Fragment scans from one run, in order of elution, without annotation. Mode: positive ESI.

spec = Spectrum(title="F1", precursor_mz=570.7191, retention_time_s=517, data=[(570.7177, 100), (568.5733, 5), (568.3701, 6), (568.1263, 6), (567.3649, 6), (458.8076, 4), (405.1360, 4), (402.7455, 5), (371.0116, 4), (342.2196, 4), (337.1039, 13), (300.3048, 6), (244.9706, 5), (243.9712, 5), (226.9488, 5), (216.9272, 6), (186.1187, 10), (175.1321, 10), (168.0381, 6), (157.1049, 6), (117.0911, 6), (81.0309, 10)])

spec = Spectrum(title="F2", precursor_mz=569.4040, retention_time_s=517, data=[(567.3704, 100), (566.5339, 47), (525.8479, 36), (487.3240, 44), (447.3138, 44), (436.7567, 37), (424.7352, 70), (362.9293, 48), (361.1221, 37), (331.2296, 51), (321.9272, 34), (313.9008, 39), (273.1831, 34), (244.1618, 37), (233.1756, 57), (226.9504, 45), (193.1450, 36), (190.0158, 36), (184.8876, 87), (175.1149, 34), (162.1228, 40), (157.1241, 38)])

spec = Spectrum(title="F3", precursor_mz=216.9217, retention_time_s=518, data=[(215.1229, 43), (202.0530, 34), (200.9578, 31), (199.1435, 25), (190.1111, 29), (177.1131, 32), (161.1099, 38), (158.0269, 25), (124.0176, 49), (90.9757, 100), (80.9441, 31)])

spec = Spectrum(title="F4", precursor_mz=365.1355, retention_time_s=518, data=[(365.1366, 100), (363.2140, 2), (307.1553, 2), (284.9336, 2), (252.8775, 4), (243.1060, 3), (237.1062, 2), (226.9514, 12), (213.0171, 2), (211.1013, 3), (191.0169, 2), (184.8888, 2), (180.9929, 2), (169.0342, 2), (163.0777, 2), (158.9622, 2), (158.0698, 2), (150.0583, 2), (120.0432, 2), (117.0902, 2), (101.0711, 2), (90.9732, 2)])

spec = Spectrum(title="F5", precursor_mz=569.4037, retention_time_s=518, data=[(567.3064, 86), (566.5813, 67), (564.3850, 54), (533.7994, 65), (526.7067, 70), (430.9149, 59), (352.8017, 49), (337.0941, 62), (305.8813, 65), (267.1817, 63), (248.1604, 63), (244.1640, 71), (235.1642, 54), (221.0388, 51), (216.9177, 63), (215.1475, 52), (195.9719, 70), (186.1231, 100), (175.1328, 94), (169.0369, 51), (162.9012, 59), (81.0303, 65)])

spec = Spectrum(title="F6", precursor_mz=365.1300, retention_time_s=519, data=[(363.1849, 14), (363.1434, 24), (348.2528, 20), (329.1667, 28), (309.1282, 22), (308.9112, 21), (308.2042, 14), (284.2137, 15), (263.1213, 19), (244.9635, 16), (226.9517, 53), (226.0511, 12), (208.0866, 17), (184.8870, 38), (168.0343, 14), (158.9636, 100), (137.0204, 16), (128.9503, 14), (123.0803, 19), (118.0560, 14), (90.9739, 17), (82.9449, 17)])

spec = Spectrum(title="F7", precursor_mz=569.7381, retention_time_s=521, data=[(567.8662, 39), (545.3951, 25), (505.3342, 27), (371.2367, 27), (337.1002, 49), (325.2217, 22), (302.1534, 23), (284.8152, 27), (273.1835, 35), (271.1523, 25), (255.1614, 23), (238.9055, 21), (226.9485, 57), (215.1691, 25), (215.1427, 39), (186.1232, 100), (184.8903, 37), (175.1351, 53), (169.0107, 22), (117.0928, 38), (115.0810, 23), (81.0312, 40)])

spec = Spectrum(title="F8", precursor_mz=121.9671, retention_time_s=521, data=[(121.9654, 100), (94.0395, 26), (82.0649, 32)])

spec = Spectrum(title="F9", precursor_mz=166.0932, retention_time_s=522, data=[(150.0678, 3), (149.0729, 6), (148.0844, 2), (139.0942, 3), (125.0883, 11), (125.0719, 10), (124.0867, 100), (123.0909, 3), (107.0626, 10)])

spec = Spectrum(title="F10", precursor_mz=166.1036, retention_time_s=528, data=[(151.1286, 4), (150.0886, 3), (150.0682, 4), (148.1115, 5), (148.0876, 4), (148.0358, 2), (138.1056, 4), (137.1044, 3), (130.9122, 3), (125.0675, 9), (124.0871, 100), (122.0695, 3), (119.0599, 4), (108.0838, 3), (107.0605, 6), (83.0613, 4), (80.9474, 3), (77.9890, 4)])

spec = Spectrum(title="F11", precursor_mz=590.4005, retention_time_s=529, data=[(590.4012, 100), (588.8973, 4), (588.5527, 54), (588.3812, 3), (587.5488, 97), (587.4907, 7), (587.3721, 3), (438.2860, 3), (311.2075, 4), (302.2101, 5), (291.2123, 3), (273.1888, 4), (264.2704, 5), (244.1693, 4), (233.1799, 7), (215.1507, 6), (186.1252, 12), (184.8878, 5), (175.1324, 7), (157.1042, 3), (117.0905, 16), (81.0296, 9)])

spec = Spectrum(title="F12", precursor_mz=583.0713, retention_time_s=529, data=[(581.3928, 42), (467.9221, 37), (467.8118, 48), (317.8842, 34), (302.2177, 38), (267.1784, 83), (261.1668, 38), (244.1629, 100), (233.1535, 37), (216.9240, 32), (215.1389, 73), (206.1343, 33), (195.9691, 68), (185.1198, 41), (184.8879, 56), (175.1318, 41), (140.0686, 34), (117.0912, 70), (100.1129, 32), (89.0590, 37), (87.0618, 46), (87.0454, 40)])

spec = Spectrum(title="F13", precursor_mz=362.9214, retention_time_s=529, data=[(361.3539, 24), (361.1443, 41), (352.8714, 22), (345.2718, 34), (250.8510, 26), (249.0897, 20), (241.0679, 26), (234.9521, 29), (226.9473, 100), (226.9144, 24), (222.0488, 46), (215.9170, 26), (212.1208, 19), (197.0831, 20), (191.1761, 24), (191.0150, 29), (164.0764, 33), (161.0876, 24), (159.9665, 29), (158.9660, 88), (134.0813, 34), (90.9779, 100)])

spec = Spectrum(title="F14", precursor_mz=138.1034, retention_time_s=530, data=[(138.1007, 100), (121.0746, 7), (120.0519, 4), (116.9709, 14), (98.0947, 5), (80.9461, 5)])

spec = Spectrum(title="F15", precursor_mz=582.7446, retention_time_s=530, data=[(579.3682, 21), (531.1672, 25), (505.9599, 22), (439.3011, 30), (390.2558, 25), (389.2503, 25), (349.2572, 22), (302.2091, 21), (288.9545, 20), (273.1888, 42), (260.9589, 33), (244.9433, 20), (233.1668, 25), (186.1173, 45), (185.1228, 25), (184.8914, 89), (175.1312, 29), (159.1259, 20), (136.0725, 26), (117.0899, 100), (115.0734, 31), (81.0298, 34)])

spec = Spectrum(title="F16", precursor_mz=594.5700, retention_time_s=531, data=[(591.4175, 26), (591.0709, 100), (578.5802, 13), (577.5823, 42), (576.5671, 25), (559.5624, 14), (558.5671, 14), (494.5133, 11), (388.2297, 10), (346.2412, 11), (345.1352, 10), (344.1728, 12), (337.1038, 15), (282.2720, 11), (278.9366, 10), (265.2742, 15), (264.2673, 87), (226.9427, 11), (200.9588, 11), (184.8915, 10), (155.8180, 14), (90.9760, 10)])

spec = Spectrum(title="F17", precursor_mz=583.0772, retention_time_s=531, data=[(580.3836, 57), (560.3727, 48), (559.3309, 45), (554.8725, 75), (536.0458, 45), (467.9585, 45), (447.7358, 52), (380.2729, 57), (360.2451, 66), (331.9515, 51), (279.9853, 45), (273.1841, 61), (263.9577, 95), (206.1409, 58), (195.9702, 66), (175.1315, 45), (166.1256, 45), (124.0887, 48), (117.0836, 69), (115.0800, 52), (90.9490, 43), (87.0451, 100)])

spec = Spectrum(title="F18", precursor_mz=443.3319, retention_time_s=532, data=[(443.3340, 100), (441.3311, 11), (441.2221, 10), (424.3475, 13), (413.2020, 9), (385.0582, 12), (376.0640, 8), (375.2412, 8), (375.1315, 9), (313.8828, 8), (282.3474, 8), (245.0702, 9), (239.1148, 8), (233.0407, 13), (231.0569, 8), (213.9757, 9), (209.0661, 11), (184.8912, 9), (170.0294, 8), (153.0485, 12), (137.0621, 15), (80.9456, 9)])

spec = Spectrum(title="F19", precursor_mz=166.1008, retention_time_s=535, data=[(166.0975, 100), (149.0851, 2), (148.0888, 4), (148.0710, 2), (125.0783, 11), (124.0867, 66), (124.0472, 2), (112.0558, 2), (107.0605, 2), (84.0420, 4), (83.0624, 11), (81.0396, 3)])

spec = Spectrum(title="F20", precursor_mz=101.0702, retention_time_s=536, data=[(101.0713, 100), (83.0874, 6)])

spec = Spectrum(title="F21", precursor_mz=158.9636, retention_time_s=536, data=[(99.0817, 9), (90.9777, 100)])

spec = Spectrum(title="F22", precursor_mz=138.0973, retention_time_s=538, data=[(122.0607, 100), (116.9732, 69)])

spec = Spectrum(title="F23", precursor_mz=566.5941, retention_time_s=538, data=[(564.3703, 4), (564.2602, 3), (563.3706, 8), (346.7966, 2), (337.0995, 4), (328.3363, 3), (327.3386, 21), (312.3170, 6), (311.3188, 14), (310.3111, 100), (309.3287, 15), (301.3129, 3), (300.3033, 6), (299.3046, 23), (284.2906, 3), (283.2841, 16), (282.2793, 80), (281.2950, 20), (233.0258, 3), (226.9454, 4), (169.0309, 4), (163.0001, 3)])

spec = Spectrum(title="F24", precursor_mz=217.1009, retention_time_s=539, data=[(217.1047, 100), (162.0784, 6), (161.0697, 5), (151.0781, 7), (136.0443, 4), (134.0694, 6), (90.9682, 5), (82.9456, 4), (80.9474, 24)])

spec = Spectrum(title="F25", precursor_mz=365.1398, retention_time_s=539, data=[(365.1387, 100), (363.2158, 3), (363.1786, 3), (328.2733, 2), (308.1058, 2), (291.1036, 2), (283.1073, 2), (252.8750, 7), (243.1043, 1), (226.9494, 13), (191.0636, 2), (184.8965, 4), (183.0610, 2), (179.0739, 1), (177.0850, 2), (158.9653, 9), (131.0722, 2), (123.0684, 2), (91.9759, 2), (90.9776, 9), (80.9476, 3), (79.0564, 2)])

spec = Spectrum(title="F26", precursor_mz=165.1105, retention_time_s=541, data=[(165.1103, 42), (149.0856, 3), (148.0885, 8), (135.9698, 2), (125.0947, 5), (125.0720, 3), (124.0865, 100), (107.0603, 8), (80.9450, 2)])

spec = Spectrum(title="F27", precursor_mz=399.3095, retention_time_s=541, data=[(399.3061, 100), (397.1882, 4), (369.3481, 4), (337.0955, 4), (313.1552, 4), (309.1306, 6), (297.1328, 5), (284.8116, 6), (262.9318, 5), (243.0969, 4), (239.0915, 4), (237.2237, 4), (234.0179, 5), (224.0002, 4), (195.0973, 4), (195.0084, 6), (190.9009, 6), (184.8878, 15), (170.0329, 4), (162.9079, 5), (147.0076, 4), (101.0692, 4)])

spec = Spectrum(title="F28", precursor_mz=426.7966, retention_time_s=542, data=[(425.2121, 27), (424.2431, 20), (424.1752, 14), (380.9600, 15), (379.2915, 13), (370.9814, 14), (312.8763, 22), (294.8881, 13), (288.9613, 16), (272.0417, 13), (258.1426, 17), (222.1139, 13), (215.0144, 13), (214.1993, 17), (213.0813, 14), (184.8889, 37), (150.9986, 14), (125.0228, 16), (90.9758, 100), (90.9353, 18), (85.0941, 15), (80.9515, 22)])

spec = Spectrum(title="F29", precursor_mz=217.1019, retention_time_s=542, data=[(217.1035, 100), (200.9230, 3), (199.1209, 3), (190.9756, 3), (183.0798, 4), (176.0970, 6), (175.1237, 6), (173.1043, 3), (173.0763, 3), (160.0945, 8), (135.0959, 3), (134.0705, 4), (82.9440, 3), (80.9460, 13)])

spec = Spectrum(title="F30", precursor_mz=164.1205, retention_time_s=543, data=[(164.1179, 44), (157.9832, 9), (149.0761, 11), (148.0860, 37), (148.0382, 6), (145.9473, 6), (125.0731, 15), (124.0861, 100), (123.9928, 9), (123.0908, 14), (108.0074, 9), (107.0589, 14), (107.0369, 9), (103.0593, 14), (84.0456, 10), (83.0582, 9), (81.0675, 7)])

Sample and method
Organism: Homo sapiens
Acquired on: impact
Study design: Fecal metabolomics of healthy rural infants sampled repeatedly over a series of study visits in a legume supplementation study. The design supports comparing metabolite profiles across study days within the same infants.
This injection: material: feces; method: C18 reverse phase, ESI positive, Maxis Impact HD; extract: ethanol-water (9:1); time: day 6; clinical group: healthy
Data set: Malawi Legume Study
